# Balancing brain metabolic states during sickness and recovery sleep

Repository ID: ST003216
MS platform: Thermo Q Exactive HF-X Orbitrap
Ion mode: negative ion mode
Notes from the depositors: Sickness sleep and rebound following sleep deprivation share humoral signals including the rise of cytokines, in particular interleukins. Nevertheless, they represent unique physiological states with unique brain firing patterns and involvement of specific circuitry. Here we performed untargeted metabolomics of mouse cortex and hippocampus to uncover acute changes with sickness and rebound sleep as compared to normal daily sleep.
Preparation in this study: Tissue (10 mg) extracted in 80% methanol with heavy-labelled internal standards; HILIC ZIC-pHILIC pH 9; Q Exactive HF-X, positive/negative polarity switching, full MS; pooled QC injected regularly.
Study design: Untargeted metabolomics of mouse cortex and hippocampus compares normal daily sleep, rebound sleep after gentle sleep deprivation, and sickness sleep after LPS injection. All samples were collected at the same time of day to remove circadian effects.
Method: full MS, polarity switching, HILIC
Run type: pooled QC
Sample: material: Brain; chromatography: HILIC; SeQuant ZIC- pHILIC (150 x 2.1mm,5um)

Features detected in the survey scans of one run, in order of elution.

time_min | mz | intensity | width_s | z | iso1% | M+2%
11.37 | 127.076 | 3.0e5 | 28 | - | - | -
11.38 | 111.009 | 3.6e6 | 3 | - | - | -
11.40 | 216.925 | 5.6e5 | 284 | - | - | -
11.40 | 166.051 | 3.6e5 | 145 | - | - | -
11.42 | 157.123 | 3.9e6 | 9 | - | - | -
11.42 | 366.983 | 1.8e6 | 10 | 1 | 11 | -
11.42 | 84.009 | 1.6e6 | 7 | - | - | -
11.42 | 147.030 | 4.8e5 | 17 | - | - | -
11.42 | 173.009 | 4.2e5 | 10 | - | - | -
11.44 | 174.953 | 3.1e6 | 6 | - | - | -
11.44 | 87.009 | 6.3e5 | 12 | - | - | -
11.46 | 129.019 | 7.0e5 | 16 | - | - | -
11.46 | 191.042 | 4.4e5 | 7 | - | - | -
11.46 | 190.999 | 4.3e5 | 9 | - | - | -
11.46 | 604.070 | 3.0e5 | 8 | - | - | -
11.48 | 168.991 | 1.2e6 | 4 | - | - | -
11.48 | 191.015 | 6.1e5 | 9 | - | - | -
11.48 | 165.019 | 4.2e5 | 81 | - | - | -
11.50 | 93.034 | 3.9e6 | 15 | 1 | 8 | -
11.50 | 96.969 | 3.8e6 | 10 | - | - | -
11.50 | 166.993 | 1.5e6 | 56 | - | - | -
11.51 | 121.029 | 4.2e6 | 13 | - | - | -
11.51 | 129.092 | 2.4e6 | 11 | - | - | -
11.51 | 237.124 | 4.6e5 | 56 | - | - | -
11.51 | 326.845 | 3.5e5 | 16 | - | - | -
11.53 | 528.864 | 3.9e5 | 54 | - | - | -
11.53 | 612.758 | 3.7e5 | 9 | - | - | -
11.55 | 138.019 | 3.3e6 | 6 | - | - | -
11.55 | 168.991 | 3.0e6 | 7 | - | - | -
11.55 | 514.952 | 1.6e6 | 8 | - | - | -
11.55 | 134.047 | 1.5e6 | 118 | - | - | -
11.55 | 690.917 | 4.4e5 | 9 | - | - | -
11.57 | 112.051 | 2.3e6 | 9 | - | - | -
11.57 | 305.875 | 8.1e5 | 10 | 2 | 24 | -
11.57 | 156.942 | 7.7e5 | 20 | - | - | -
11.57 | 217.893 | 4.3e5 | 15 | - | - | -
11.57 | 307.876 | 3.8e5 | 9 | - | - | -
11.59 | 205.035 | 2.3e6 | 9 | 1 | 7 | -
11.59 | 103.999 | 3.1e5 | 122 | - | - | -
11.61 | 91.022 | 4.6e6 | 10 | - | - | -
11.61 | 121.029 | 3.9e6 | 11 | - | - | -
11.61 | 93.034 | 3.6e6 | 9 | - | - | -
11.61 | 84.009 | 1.9e6 | 8 | - | - | -
11.61 | 350.908 | 6.8e5 | 34 | - | - | -
11.63 | 314.899 | 4.0e6 | 9 | - | - | -
11.63 | 350.910 | 7.5e5 | 9 | - | - | -
11.63 | 394.837 | 3.8e5 | 39 | - | - | -
11.63 | 350.870 | 3.4e5 | 20 | - | - | -
11.70 | 112.051 | 1.9e6 | 16 | - | - | -
11.70 | 84.009 | 1.9e6 | 36 | - | - | -
11.70 | 889.801 | 3.5e5 | 12 | - | - | -
11.70 | 638.031 | 3.1e5 | 7 | - | - | -
11.72 | 230.529 | 1.2e6 | 8 | 2 | 17 | -
11.72 | 368.999 | 3.7e5 | 7 | - | - | -
11.74 | 101.061 | 4.0e6 | 27 | - | - | -
11.74 | 174.937 | 2.4e6 | 8 | - | - | -
11.74 | 173.009 | 3.3e5 | 8 | - | - | -
11.76 | 138.019 | 3.4e6 | 10 | - | - | -
11.76 | 462.066 | 6.3e5 | 8 | - | - | -
11.78 | 157.123 | 3.8e6 | 12 | - | - | -
11.78 | 219.175 | 3.2e6 | 10 | - | - | -
11.78 | 87.732 | 5.8e5 | 116 | - | - | -
11.78 | 254.923 | 4.2e5 | 27 | - | - | -
11.79 | 432.866 | 1.2e6 | 25 | - | - | -
11.79 | 147.937 | 3.6e5 | 15 | - | - | -
11.81 | 101.061 | 4.1e6 | 8 | - | - | -
11.81 | 93.034 | 3.8e6 | 16 | - | - | -
11.81 | 174.975 | 2.3e6 | 11 | - | - | -
11.81 | 156.962 | 6.5e5 | 12 | - | - | -
11.81 | 278.871 | 4.4e5 | 19 | - | - | -
11.81 | 174.999 | 4.3e5 | 34 | - | - | -
11.81 | 156.931 | 4.2e5 | 7 | - | - | -
11.81 | 350.974 | 3.6e5 | 13 | - | - | -
11.83 | 143.108 | 3.1e6 | 9 | - | - | -
11.83 | 174.947 | 5.0e5 | 10 | - | - | -
11.83 | 454.835 | 3.2e5 | 15 | - | - | -
11.85 | 214.936 | 2.8e6 | 7 | - | - | -
11.87 | 176.961 | 3.7e6 | 4 | - | - | -
11.87 | 176.936 | 2.5e6 | 53 | - | - | -
11.87 | 332.910 | 1.3e6 | 92 | - | - | -
11.87 | 296.882 | 8.1e5 | 19 | - | - | -
11.87 | 354.879 | 5.3e5 | 53 | - | - | -
11.91 | 320.978 | 2.9e5 | 8 | - | - | -
11.94 | 101.061 | 4.1e6 | 4 | - | - | -
11.96 | 73.029 | 1.8e6 | 25 | - | - | -
11.98 | 129.019 | 9.2e5 | 9 | - | - | -
11.98 | 350.933 | 5.5e5 | 49 | - | - | -
11.98 | 579.027 | 3.5e5 | 10 | - | - | -
11.98 | 173.009 | 3.4e5 | 10 | - | - | -
11.98 | 526.893 | 3.1e5 | 10 | - | - | -
12.00 | 121.029 | 3.9e6 | 4 | - | - | -
12.00 | 143.108 | 3.0e6 | 12 | - | - | -
12.00 | 96.969 | 3.0e6 | 19 | - | - | -
12.00 | 338.988 | 2.5e6 | 8 | 1 | 5 | -
12.00 | 174.976 | 1.6e6 | 7 | - | - | -
12.00 | 168.991 | 1.4e6 | 8 | - | - | -
12.00 | 514.952 | 8.1e5 | 8 | - | - | -
12.02 | 156.942 | 5.8e5 | 4 | - | - | -
12.02 | 177.926 | 3.6e5 | 12 | - | - | -
12.04 | 156.962 | 6.3e5 | 16 | - | - | -
